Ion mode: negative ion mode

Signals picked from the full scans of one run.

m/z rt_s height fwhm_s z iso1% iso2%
229.817 5 6.1e0 7 - - -
344.861 9 7.1e0 7 - - -
625.645 9 4.1e0 8 - - -
216.824 12 5.1e0 7 - - -
306.783 13 2.2e1 7 - - -
178.848 15 1.5e1 10 - - -
247.941 16 1.4e1 8 - - -
142.892 16 1.2e1 15 - - -
180.854 16 1.0e1 7 - - -
392.823 16 8.1e0 5 - - -
303.781 17 2.1e1 6 - - -
180.833 17 4.1e0 7 - - -
219.833 17 4.1e0 6 - - -
116.928 18 1.3e1 3 - - -
296.798 19 1.2e1 9 - - -
533.716 21 6.1e0 11 - - -
307.782 22 1.8e1 7 - - -
416.792 22 7.1e0 10 - - -
443.676 22 5.1e0 8 - - -
218.827 24 1.3e1 10 - - -
240.868 24 9.1e0 9 - - -
242.864 24 7.1e0 12 - - -
103.919 24 5.6e0 10 - - -
308.782 26 2.0e1 20 - - -
214.830 26 7.0e0 21 - - -
394.828 29 7.6e0 8 - - -
514.708 29 5.1e0 11 - - -
178.864 30 1.0e1 9 - - -
163.891 30 1.0e1 10 - - -
142.896 31 1.2e1 8 - - -
187.887 31 1.0e1 9 - - -
363.719 31 9.1e0 5 - - -
259.850 31 6.1e0 5 - - -
143.896 32 1.5e1 6 - - -
145.900 32 1.5e1 9 - - -
122.970 33 2.1e1 9 - - -
307.783 33 2.0e1 8 - - -
360.725 33 9.1e0 7 - - -
146.895 34 1.7e1 9 - - -
175.891 34 7.6e0 6 - - -
301.783 35 1.5e1 15 - - -
188.883 35 9.0e0 7 - - -
317.748 35 5.1e0 11 - - -
220.827 36 1.2e1 15 - - -
180.859 36 1.0e1 6 - - -
328.906 36 3.0e0 10 - - -
100.936 37 5.1e0 7 - - -
166.886 37 4.1e0 8 - - -
144.894 38 2.4e1 15 - - -
464.951 60 2.4e1 6 - - -
1847.075 61 2.6e1 6 - - -
877.081 61 2.3e1 13 - - -
1803.121 62 2.4e1 6 - - -
534.004 63 2.1e1 7 - - -
1805.123 64 2.6e1 8 - - -
330.921 64 2.4e1 7 - - -
318.897 64 2.3e1 11 - - -
1038.911 64 2.2e1 8 - - -
284.901 65 2.3e1 7 - - -
1334.109 65 2.2e1 9 - - -
647.974 65 2.0e1 10 - - -
631.967 65 1.7e1 8 - - -
301.952 66 2.4e1 8 - - -
144.897 66 2.0e1 14 - - -
494.838 66 1.9e1 6 - - -
631.983 66 1.8e1 10 - - -
781.975 66 1.8e1 7 - - -
146.898 67 2.3e1 10 - - -
284.909 67 2.1e1 8 - - -
1357.085 67 2.0e1 7 - - -
751.860 67 1.9e1 6 - - -
488.833 67 1.7e1 9 - - -
390.050 68 2.2e1 4 - - -
399.790 68 2.2e1 12 - - -
143.900 68 2.2e1 8 - - -
140.900 68 1.5e1 6 - - -
1025.967 69 2.6e1 7 - - -
1491.928 69 2.6e1 10 - - -
996.985 69 2.3e1 5 - - -
146.897 69 2.1e1 19 - - -
1804.136 69 1.9e1 6 - - -
647.957 70 1.7e1 9 - - -
935.000 71 2.5e1 10 - - -
1072.891 71 2.2e1 10 - - -
436.812 71 2.1e1 8 - - -
937.002 71 1.2e1 6 - - -
916.972 74 2.5e1 8 - - -
917.993 75 2.5e1 12 - - -
591.931 78 1.7e1 9 - - -
648.957 80 2.2e1 4 - - -
781.071 82 2.3e1 7 - - -
558.925 83 1.8e1 7 - - -
180.858 83 1.4e1 9 - - -
1185.151 85 2.5e1 10 - - -
143.045 85 1.9e1 7 - - -
750.965 89 2.6e1 8 - - -
1349.079 90 2.6e1 6 - - -
140.898 96 1.2e1 7 - - -
238.873 96 1.1e1 7 - - -
395.942 97 2.1e1 5 - - -
637.066 97 1.8e1 11 - - -
306.782 98 1.4e1 6 - - -
388.994 98 1.2e1 5 - - -
665.219 98 9.1e0 6 - - -
126.935 98 7.6e0 8 - - -
216.900 99 2.0e1 9 - - -
622.876 99 1.5e1 9 - - -
462.793 99 9.1e0 9 - - -
442.807 99 6.2e0 7 - - -
156.960 100 1.4e1 6 - - -
302.784 102 1.6e1 8 - - -
145.899 103 1.5e1 5 - - -
440.033 107 2.5e1 7 - - -
272.091 108 1.6e1 6 - - -
161.049 108 1.1e1 4 - - -
1178.340 110 2.1e1 5 - - -
649.105 112 2.1e1 7 - - -
1243.352 112 1.4e1 6 - - -
406.949 112 1.3e1 12 - - -
178.840 113 1.7e1 8 - - -
143.897 115 1.8e1 15 - - -
776.062 116 1.2e1 9 - - -
111.008 118 1.3e1 7 - - -
148.899 123 9.1e0 7 - - -
178.843 124 1.5e1 12 - - -
137.013 124 1.4e1 12 - - -
144.897 128 1.8e1 8 - - -
305.786 128 1.3e1 15 - - -
302.786 128 1.1e1 8 - - -
140.896 129 1.6e1 19 - - -
304.786 129 1.3e1 7 - - -
316.871 129 9.1e0 8 - - -
143.897 131 1.1e1 4 - - -
218.826 132 7.1e0 9 - - -
145.898 133 1.0e1 8 - - -
202.892 133 6.2e0 10 - - -
247.938 134 1.6e1 22 - - -
246.936 137 2.1e1 5 - - -
143.901 137 1.4e1 7 - - -
146.899 138 2.3e1 34 - - -
116.925 141 8.1e0 8 - - -
148.904 141 6.4e0 6 - - -
102.947 143 9.1e0 9 - - -
819.230 144 2.2e1 4 - - -
238.860 144 6.1e0 13 - - -
146.896 145 2.1e1 7 - - -
143.897 145 2.0e1 11 - - -
144.894 145 1.9e1 13 - - -
190.889 149 8.1e0 7 - - -
648.069 153 2.5e1 6 - - -
663.044 153 1.9e1 8 - - -
137.009 154 1.8e1 13 - - -
310.783 159 6.6e0 8 - - -
244.856 162 9.1e0 7 - - -
631.065 163 8.1e0 7 - - -
246.939 164 2.5e1 11 - - -
144.900 164 1.3e1 7 - - -
303.790 165 1.2e1 9 - - -
306.076 165 1.1e1 6 - - -
143.896 166 1.6e1 8 - - -
307.779 167 9.1e0 7 - - -
146.900 168 2.0e1 5 - - -
248.857 168 6.1e0 7 - - -
891.115 169 1.8e1 5 - - -
304.786 172 2.0e1 26 - - -
148.897 173 8.6e0 12 - - -
240.865 174 1.0e1 12 - - -
178.846 177 1.9e1 7 - - -
612.144 177 8.1e0 10 - - -
176.842 177 7.5e0 7 - - -
523.153 178 1.5e1 6 - - -
143.898 179 1.4e1 13 - - -
102.933 179 6.1e0 9 - - -
144.896 180 1.9e1 9 - - -
300.793 180 7.1e0 10 - - -
140.901 181 1.4e1 21 - - -
307.782 181 1.0e1 5 - - -
302.788 182 1.8e1 29 - - -
148.900 183 1.0e1 7 - - -
184.892 183 8.1e0 11 - - -
270.860 183 7.1e0 4 - - -
144.894 186 2.0e1 15 - - -
146.896 187 2.3e1 20 - - -
247.936 187 1.1e1 6 - - -
146.937 189 1.0e1 6 - - -
401.813 189 7.1e0 6 - - -
158.894 190 2.6e1 14 - - -
148.903 190 1.0e1 10 - - -
178.841 191 1.3e1 4 - - -
146.899 192 2.6e1 11 - - -
246.935 194 2.1e1 14 - - -
306.780 194 1.4e1 7 - - -
1092.302 195 2.3e1 5 - - -
298.789 195 8.1e0 11 - - -
270.865 195 6.8e0 8 - - -
302.789 196 1.2e1 7 - - -
840.079 196 1.1e1 8 - - -
246.935 205 2.2e1 8 - - -
247.945 207 1.3e1 6 - - -
148.898 208 1.6e1 5 - - -
137.008 210 2.0e1 6 - - -
784.153 210 1.8e1 6 - - -
180.846 210 1.1e1 8 - - -
304.786 212 2.0e1 7 - - -
247.939 212 1.3e1 7 - - -
902.259 214 2.0e1 7 - - -
246.863 215 6.1e0 7 - - -
143.897 217 1.9e1 7 - - -
242.870 217 8.8e0 7 - - -
246.940 218 1.9e1 6 - - -
1190.232 221 2.1e1 6 - - -
966.076 222 2.4e1 8 - - -
769.192 223 1.8e1 5 - - -
158.896 228 2.2e1 6 - - -
772.191 228 2.0e1 7 - - -
190.886 230 6.0e0 9 - - -
248.941 232 2.4e1 9 - - -
176.848 232 1.6e1 9 - - -
250.945 234 1.9e1 20 - - -
143.898 234 1.4e1 21 - - -
301.792 235 9.5e0 8 - - -
248.936 236 2.4e1 18 - - -
723.087 236 2.2e1 5 - - -
148.900 243 1.1e1 11 - - -
218.830 243 9.1e0 8 - - -
244.854 243 8.1e0 8 - - -
769.219 245 1.8e1 12 - - -
146.896 246 2.3e1 21 - - -
811.117 247 2.0e1 8 - - -
144.898 247 1.8e1 14 - - -
102.934 248 8.1e0 6 - - -
436.037 250 1.8e1 11 - - -
190.888 250 9.1e0 4 - - -
143.901 251 1.6e1 9 - - -
306.788 251 1.0e1 9 - - -
246.939 253 2.0e1 7 - - -
116.929 254 2.3e1 19 - - -
176.847 255 1.5e1 15 - - -
898.944 259 1.6e1 7 - - -
240.868 262 1.4e1 6 - - -
248.940 262 1.3e1 8 - - -
250.943 264 2.3e1 7 - - -
248.945 266 1.5e1 4 - - -
174.864 266 8.1e0 7 - - -
300.792 267 1.5e1 6 - - -
302.781 267 1.0e1 9 - - -
137.009 268 1.5e1 11 - - -
148.900 269 1.3e1 11 - - -
310.780 269 1.1e1 5 - - -
250.947 270 1.8e1 7 - - -
781.270 270 6.8e0 4 - - -
144.896 271 2.3e1 12 - - -
893.272 271 9.5e0 6 - - -
143.901 272 2.1e1 6 - - -
145.897 272 1.6e1 26 - - -
115.920 274 1.2e1 17 - - -
466.218 278 1.9e1 7 - - -
142.900 280 1.2e1 9 - - -
248.936 282 1.9e1 11 - - -
246.936 282 1.7e1 6 - - -
176.848 282 1.1e1 16 - - -
240.863 283 1.2e1 11 - - -
305.784 284 1.2e1 7 - - -
308.784 284 9.1e0 6 - - -
1059.404 285 2.1e1 5 - - -
144.894 291 2.4e1 10 - - -
200.891 291 7.1e0 8 - - -
190.887 292 2.0e1 15 - - -
739.229 292 1.1e1 9 - - -
808.297 293 1.8e1 7 - - -
115.918 293 9.4e0 12 - - -
137.009 294 1.4e1 18 - - -
1144.397 297 2.3e1 5 - - -
142.894 297 1.5e1 22 - - -
146.937 299 7.1e0 11 - - -
298.807 301 1.0e1 7 - - -
341.108 301 8.1e0 8 - - -
300.792 302 9.4e0 17 - - -
248.938 305 2.0e1 6 - - -
144.894 306 2.2e1 21 - - -
143.899 306 1.6e1 12 - - -
436.037 307 2.4e1 10 - - -
145.896 307 9.1e0 9 - - -
144.897 308 2.2e1 10 - - -
308.787 308 1.3e1 6 - - -
304.781 310 1.6e1 11 - - -
246.935 311 1.8e1 29 - - -
246.857 311 7.1e0 11 - - -
250.945 314 2.1e1 10 - - -
436.045 314 2.0e1 12 - - -
188.893 315 5.1e0 7 - - -
140.898 316 1.6e1 16 - - -
140.901 317 1.7e1 10 - - -
218.827 318 5.1e0 6 - - -
142.895 320 1.5e1 20 - - -
243.859 320 9.1e0 6 - - -
102.934 320 8.9e0 13 - - -
143.901 321 2.1e1 13 - - -
759.270 321 1.9e1 9 - - -
304.792 321 1.6e1 6 - - -
340.852 321 6.1e0 7 - - -
103.922 321 5.1e0 12 - - -
301.790 322 1.1e1 7 - - -
496.733 322 1.0e1 8 - - -
190.889 323 1.2e1 15 - - -
217.830 323 7.1e0 9 - - -
178.844 324 1.7e1 22 - - -
143.897 324 1.4e1 6 - - -
248.938 325 1.9e1 11 - - -
140.899 328 1.4e1 10 - - -
454.190 328 3.0e0 7 - - -
823.278 329 6.4e0 10 - - -
100.930 331 6.3e0 11 - - -
320.755 331 4.1e0 10 - - -
102.954 332 8.1e0 8 - - -
557.685 332 3.0e0 7 - - -
247.936 333 1.2e1 24 - - -
635.265 334 1.9e1 11 - - -
306.782 334 1.2e1 8 - - -
609.112 334 3.0e0 9 - - -
471.118 335 2.3e1 8 - - -
178.841 335 1.7e1 14 - - -
248.943 335 1.7e1 10 - - -
436.042 336 1.6e1 15 - - -
298.792 336 6.8e0 9 - - -
103.920 336 6.1e0 8 - - -
362.721 336 5.1e0 8 - - -
270.857 337 1.0e1 11 - - -
823.303 337 7.7e0 7 - - -
145.897 339 9.1e0 12 - - -
112.984 339 8.1e0 4 - - -
115.920 340 1.3e1 11 - - -
148.901 340 1.2e1 43 - - -
316.869 340 5.1e0 7 - - -
140.896 341 1.2e1 7 - - -
144.893 343 2.3e1 9 - - -
341.102 343 6.1e0 9 - - -
473.112 344 1.4e1 14 - - -
240.870 344 1.1e1 9 - - -
388.813 344 3.0e0 8 - - -
137.008 345 1.4e1 20 - - -
303.789 345 1.2e1 6 - - -
117.927 345 5.7e0 19 - - -
102.934 346 1.2e1 11 - - -
779.262 346 8.0e0 6 - - -
401.803 347 8.1e0 9 - - -
593.136 347 7.4e0 9 - - -
220.823 347 7.1e0 9 - - -
436.050 348 1.8e1 9 - - -
250.947 348 1.4e1 8 - - -
222.824 348 6.1e0 8 - - -
246.938 349 1.8e1 22 - - -
190.891 349 1.6e1 7 - - -
174.865 350 6.1e0 6 - - -
303.779 351 1.0e1 8 - - -
602.106 351 5.1e0 9 - - -
104.933 352 5.1e0 6 - - -
118.929 352 5.1e0 9 - - -
340.865 352 5.1e0 10 - - -
559.113 353 1.1e1 7 - - -
184.891 353 8.1e0 13 - - -
362.741 353 7.1e0 8 - - -
248.940 355 2.1e1 12 - - -
144.898 355 2.0e1 11 - - -
246.932 355 1.4e1 8 - - -
145.901 355 1.2e1 11 - - -
146.936 355 8.0e0 10 - - -
200.898 355 5.1e0 10 - - -
302.784 356 1.3e1 16 - - -
296.782 356 5.1e0 8 - - -
418.792 357 4.1e0 6 - - -
178.841 358 1.7e1 5 - - -
304.785 358 1.6e1 20 - - -
302.790 358 1.5e1 9 - - -
300.794 358 9.8e0 8 - - -
303.781 359 9.1e0 5 - - -
663.278 359 5.1e0 8 - - -
143.899 360 2.2e1 32 - - -
256.832 361 4.1e0 8 - - -
256.823 362 7.8e0 7 - - -
112.985 362 5.4e0 12 - - -
218.827 362 5.1e0 13 - - -
436.046 363 1.5e1 8 - - -
246.935 364 2.0e1 29 - - -
144.893 365 2.0e1 11 - - -
178.841 365 1.5e1 9 - - -
148.901 365 1.3e1 22 - - -
664.292 366 5.1e0 12 - - -
216.830 367 1.0e1 10 - - -
344.858 367 7.1e0 12 - - -
136.892 367 5.1e0 5 - - -
364.730 367 4.1e0 4 - - -
240.869 368 9.6e0 8 - - -
250.945 369 1.5e1 29 - - -
303.789 369 1.1e1 11 - - -
308.784 369 1.0e1 12 - - -
146.932 369 6.9e0 10 - - -
179.855 369 5.1e0 8 - - -
176.852 371 1.4e1 12 - - -
103.922 371 6.1e0 24 - - -
